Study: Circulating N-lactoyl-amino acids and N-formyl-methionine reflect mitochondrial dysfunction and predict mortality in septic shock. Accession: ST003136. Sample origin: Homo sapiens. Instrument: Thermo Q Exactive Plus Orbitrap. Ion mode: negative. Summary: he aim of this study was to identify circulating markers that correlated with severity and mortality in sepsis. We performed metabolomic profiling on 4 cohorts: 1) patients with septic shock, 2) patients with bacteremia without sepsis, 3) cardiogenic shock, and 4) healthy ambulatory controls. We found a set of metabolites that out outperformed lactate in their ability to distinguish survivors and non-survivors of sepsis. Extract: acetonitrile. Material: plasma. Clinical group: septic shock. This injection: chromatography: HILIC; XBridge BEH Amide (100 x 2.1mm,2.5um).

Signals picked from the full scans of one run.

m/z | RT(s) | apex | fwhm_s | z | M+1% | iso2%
265.148 | 852 | 1.9e5 | 4 | - | - | -
213.186 | 852 | 4.0e4 | 7 | - | - | -
269.212 | 852 | 3.0e4 | 5 | - | - | -
272.894 | 852 | 3.0e4 | 39 | - | - | -
311.169 | 853 | 2.1e5 | 4 | - | - | -
227.202 | 853 | 1.3e5 | 5 | - | - | -
241.217 | 853 | 8.9e4 | 5 | - | - | -
297.153 | 853 | 6.3e4 | 5 | - | - | -
246.958 | 853 | 4.4e4 | 151 | - | - | -
299.259 | 853 | 4.3e4 | 5 | - | - | -
297.244 | 853 | 3.7e4 | 7 | - | - | -
271.228 | 853 | 3.6e4 | 7 | - | - | -
325.184 | 854 | 2.2e5 | 5 | 1 | 21 | -
339.200 | 854 | 1.0e5 | 6 | - | - | -
281.249 | 854 | 9.0e4 | 6 | - | - | -
352.213 | 856 | 1.4e5 | 6 | 1 | 22 | -
130.041 | 856 | 1.2e5 | 9 | 1 | 10 | -
120.057 | 856 | 1.1e5 | 16 | - | - | -
168.981 | 856 | 8.4e4 | 77 | - | - | -
144.057 | 856 | 7.8e4 | 10 | - | - | -
116.025 | 856 | 7.0e4 | 12 | - | - | -
235.122 | 856 | 6.5e4 | 6 | - | - | -
74.025 | 856 | 6.4e4 | 29 | - | - | -
269.249 | 856 | 5.6e4 | 5 | - | - | -
130.061 | 856 | 4.2e4 | 255 | - | - | -
221.155 | 856 | 3.9e4 | 6 | - | - | -
195.068 | 856 | 3.1e4 | 10 | - | - | -
118.041 | 857 | 1.7e5 | 17 | - | - | -
244.961 | 857 | 1.6e5 | 108 | - | - | -
220.971 | 857 | 1.4e5 | 108 | - | - | -
142.041 | 857 | 9.8e4 | 10 | - | - | -
132.057 | 857 | 8.9e4 | 12 | - | - | -
228.005 | 857 | 6.3e4 | 70 | - | - | -
292.192 | 857 | 5.3e4 | 6 | - | - | -
122.036 | 857 | 4.7e4 | 33 | - | - | -
156.057 | 857 | 4.4e4 | 9 | - | - | -
181.052 | 857 | 3.8e4 | 8 | - | - | -
117.046 | 857 | 3.5e4 | 13 | - | - | -
229.002 | 858 | 5.1e4 | 89 | - | - | -
227.005 | 859 | 7.0e5 | 106 | - | - | -
285.990 | 859 | 8.5e4 | 58 | - | - | -
122.025 | 859 | 7.3e4 | 177 | - | - | -
172.950 | 861 | 5.9e4 | 40 | - | - | -
123.902 | 862 | 5.6e4 | 62 | - | - | -
292.946 | 863 | 3.1e5 | 135 | - | - | -
304.928 | 863 | 1.8e5 | 70 | - | - | -
391.289 | 863 | 8.3e4 | 10 | 1 | 25 | -
226.951 | 863 | 5.6e4 | 72 | - | - | -
214.969 | 863 | 4.2e4 | 122 | - | - | -
306.925 | 863 | 3.6e4 | 47 | - | - | -
252.979 | 865 | 7.8e4 | 75 | - | - | -
175.954 | 865 | 3.8e4 | 77 | - | - | -
147.947 | 865 | 3.5e4 | 39 | - | - | -
233.924 | 866 | 1.6e5 | 114 | - | - | -
167.983 | 866 | 1.4e5 | 66 | - | - | -
120.038 | 866 | 4.3e4 | 509 | - | - | -
268.998 | 866 | 3.6e4 | 49 | - | - | -
293.945 | 867 | 5.1e4 | 115 | - | - | -
262.955 | 868 | 7.3e4 | 54 | - | - | -
105.047 | 868 | 2.8e4 | 58 | - | - | -
246.981 | 870 | 1.7e5 | 52 | - | - | -
189.089 | 870 | 4.6e4 | 16 | - | - | -
330.990 | 870 | 4.1e4 | 44 | - | - | -
294.943 | 870 | 3.3e4 | 107 | - | - | -
181.010 | 871 | 4.0e5 | 54 | 1 | 5 | -
233.978 | 871 | 1.1e5 | 125 | - | - | -
358.946 | 872 | 3.5e4 | 54 | - | - | -
174.962 | 874 | 1.4e5 | 120 | - | - | -
257.016 | 874 | 9.2e4 | 62 | - | - | -
329.031 | 874 | 6.0e4 | 51 | - | - | -
286.974 | 874 | 4.1e4 | 49 | - | - | -
351.012 | 874 | 3.5e4 | 48 | - | - | -
336.964 | 875 | 7.5e4 | 54 | - | - | -
167.987 | 875 | 3.1e4 | 74 | - | - | -
305.927 | 876 | 3.8e4 | 62 | - | - | -
234.922 | 878 | 1.1e5 | 124 | - | - | -
172.951 | 879 | 6.5e4 | 52 | - | - | -
178.984 | 879 | 5.1e4 | 61 | - | - | -
293.891 | 880 | 6.9e4 | 70 | - | - | -
287.912 | 880 | 5.4e4 | 115 | - | - | -
164.012 | 880 | 4.4e4 | 40 | - | - | -
288.899 | 880 | 3.0e4 | 26 | - | - | -
311.902 | 881 | 1.0e5 | 75 | - | - | -
313.053 | 881 | 9.6e4 | 39 | - | - | -
334.939 | 881 | 8.5e4 | 53 | - | - | -
316.982 | 881 | 3.9e4 | 64 | - | - | -
338.964 | 881 | 2.8e4 | 52 | - | - | -
268.902 | 881 | 2.7e4 | 118 | - | - | -
310.902 | 883 | 5.0e5 | 81 | - | - | -
288.909 | 883 | 1.4e5 | 121 | - | - | -
374.328 | 883 | 8.4e4 | 9 | 1 | 27 | -
348.935 | 883 | 7.6e4 | 31 | 1 | 27 | -
184.994 | 883 | 5.2e4 | 69 | - | - | -
381.977 | 883 | 4.2e4 | 53 | - | - | -
374.895 | 883 | 3.3e4 | 54 | - | - | -
316.928 | 883 | 3.1e4 | 44 | - | - | -
174.955 | 884 | 6.2e5 | 123 | - | - | -
292.892 | 884 | 3.4e5 | 70 | - | - | -
256.961 | 884 | 2.0e5 | 58 | - | - | -
197.994 | 884 | 1.3e5 | 62 | - | - | -
155.947 | 884 | 1.2e5 | 94 | 1 | 15 | -
370.869 | 884 | 1.1e5 | 79 | - | - | -
312.899 | 884 | 7.0e4 | 77 | - | - | -
136.936 | 884 | 4.2e4 | 79 | - | - | -
274.881 | 884 | 3.8e4 | 139 | - | - | -
84.951 | 884 | 3.3e4 | 23 | - | - | -
376.307 | 884 | 3.0e4 | 10 | - | - | -
286.912 | 885 | 3.1e5 | 123 | - | - | -
198.991 | 885 | 9.1e4 | 61 | - | - | -
396.865 | 885 | 5.4e4 | 29 | 1 | 36 | -
474.843 | 885 | 5.2e4 | 26 | 1 | 30 | -
414.876 | 885 | 4.6e4 | 30 | - | - | -
255.960 | 885 | 3.9e4 | 54 | - | - | -
257.960 | 887 | 3.8e4 | 48 | - | - | -
173.962 | 887 | 2.8e4 | 9 | - | - | -
82.954 | 888 | 1.1e5 | 26 | - | - | -
248.987 | 888 | 9.8e4 | 60 | - | - | -
278.997 | 889 | 4.4e4 | 51 | - | - | -
156.944 | 893 | 8.3e4 | 77 | - | - | -
314.928 | 893 | 6.3e4 | 58 | - | - | -
294.888 | 893 | 4.9e4 | 72 | - | - | -
254.961 | 894 | 3.3e5 | 57 | - | - | -
74.025 | 894 | 6.4e4 | 23 | - | - | -
122.025 | 897 | 6.9e4 | 53 | - | - | -
270.935 | 897 | 5.5e4 | 62 | - | - | -
419.902 | 897 | 4.0e4 | 31 | - | - | -
417.906 | 897 | 3.6e4 | 43 | - | - | -
276.943 | 898 | 6.6e4 | 52 | - | - | -
196.984 | 898 | 4.2e4 | 57 | - | - | -
85.005 | 900 | 3.6e5 | 21 | - | - | -
418.902 | 901 | 1.3e5 | 48 | - | - | -
440.885 | 901 | 4.5e4 | 45 | - | - | -
382.971 | 902 | 4.4e4 | 29 | - | - | -
74.025 | 917 | 6.7e4 | 16 | - | - | -
